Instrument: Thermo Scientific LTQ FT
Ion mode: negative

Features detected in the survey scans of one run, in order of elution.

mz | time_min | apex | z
985.265 | 33.81 | 7.1e3 | -
735.091 | 33.81 | 6.8e3 | -
561.126 | 33.83 | 2.1e4 | -
797.247 | 33.83 | 1.4e4 | -
737.326 | 33.83 | 1.1e4 | -
583.108 | 33.83 | 1.0e4 | -
1229.139 | 33.83 | 6.7e3 | -
1229.480 | 33.85 | 6.4e3 | -
507.282 | 33.88 | 8.7e3 | -
619.189 | 33.88 | 7.5e3 | -
1373.627 | 33.91 | 6.5e3 | 1
477.105 | 33.91 | 5.0e3 | -
934.273 | 33.94 | 3.3e4 | 1
655.284 | 33.94 | 1.8e4 | 1
1289.608 | 33.94 | 5.5e3 | 1
1147.698 | 33.96 | 7.6e3 | -
403.198 | 33.96 | 4.9e3 | -
517.097 | 33.99 | 3.2e4 | 1
669.080 | 33.99 | 2.6e4 | 1
798.222 | 33.99 | 1.1e4 | 1
563.103 | 33.99 | 1.0e4 | -
773.196 | 33.99 | 9.0e3 | 1
1045.439 | 33.99 | 7.9e3 | 1
485.086 | 33.99 | 6.7e3 | -
899.229 | 33.99 | 5.1e3 | -
579.068 | 33.99 | 4.8e3 | -
1060.502 | 34.02 | 3.2e4 | 1
287.056 | 34.02 | 1.1e4 | -
851.358 | 34.05 | 1.6e4 | 1
497.225 | 34.05 | 6.9e3 | -
264.968 | 34.05 | 5.9e3 | -
651.325 | 34.08 | 7.6e3 | 1
617.246 | 34.08 | 5.6e3 | -
801.299 | 34.08 | 5.3e3 | -
865.279 | 34.11 | 2.0e4 | 1
1069.418 | 34.11 | 2.0e4 | 1
695.315 | 34.11 | 7.2e3 | -
787.211 | 34.14 | 4.4e4 | 1
859.197 | 34.14 | 5.2e3 | -
716.302 | 34.16 | 3.8e4 | 2
953.236 | 34.16 | 2.4e4 | 1
999.242 | 34.16 | 2.0e4 | 1
1341.599 | 34.16 | 1.5e4 | 1
1151.226 | 34.16 | 1.4e4 | 1
967.230 | 34.16 | 1.3e4 | 1
1455.596 | 34.16 | 9.5e3 | 1
1420.637 | 34.16 | 6.1e3 | 1
833.218 | 34.16 | 5.6e3 | -
750.297 | 34.16 | 5.1e3 | -
732.816 | 34.16 | 4.7e3 | -
707.259 | 34.19 | 5.8e3 | -
638.194 | 34.19 | 5.2e3 | -
693.296 | 34.19 | 4.9e3 | -
459.130 | 34.22 | 6.1e3 | -
1209.558 | 34.24 | 2.8e4 | 1
503.120 | 34.24 | 2.1e4 | 1
691.263 | 34.24 | 1.2e4 | 1
822.224 | 34.24 | 9.2e3 | 2
553.157 | 34.24 | 6.8e3 | -
577.118 | 34.27 | 3.6e4 | 1
973.264 | 34.27 | 3.6e4 | 1
1110.538 | 34.27 | 1.4e4 | 1
499.102 | 34.27 | 1.2e4 | 1
593.082 | 34.27 | 8.4e3 | -
1255.565 | 34.27 | 8.1e3 | 1
751.083 | 34.27 | 7.3e3 | -
599.100 | 34.27 | 6.0e3 | -
1422.653 | 34.27 | 5.8e3 | 1
821.306 | 34.27 | 5.5e3 | -
162.954 | 34.27 | 5.3e3 | -
531.113 | 34.30 | 2.7e4 | 1
913.243 | 34.30 | 2.2e4 | 1
812.236 | 34.30 | 1.7e4 | 1
813.340 | 34.30 | 7.5e3 | 2
767.315 | 34.30 | 6.7e3 | 2
645.106 | 34.30 | 6.6e3 | -
927.257 | 34.30 | 4.9e3 | -
757.199 | 34.33 | 3.4e4 | 1
947.248 | 34.33 | 2.3e4 | 1
1375.639 | 34.33 | 1.2e4 | 1
752.310 | 34.33 | 6.3e3 | 2
895.254 | 34.33 | 5.5e3 | 1
881.368 | 34.33 | 4.8e3 | -
1342.622 | 34.36 | 2.3e4 | -
693.814 | 34.36 | 1.6e4 | 2
868.214 | 34.36 | 1.4e4 | 1
1459.627 | 34.36 | 1.4e4 | 1
1346.618 | 34.36 | 1.2e4 | -
885.268 | 34.36 | 9.9e3 | -
889.243 | 34.39 | 1.1e4 | -
753.191 | 34.39 | 5.6e3 | -
843.389 | 34.39 | 4.9e3 | -
854.200 | 34.41 | 1.0e4 | 1
1402.599 | 34.44 | 1.3e4 | 1
472.069 | 34.44 | 1.0e4 | -
838.204 | 34.44 | 7.5e3 | -
426.063 | 34.44 | 7.4e3 | -
761.820 | 34.44 | 6.2e3 | -
923.286 | 34.44 | 5.0e3 | -
1090.547 | 34.47 | 3.2e4 | 1
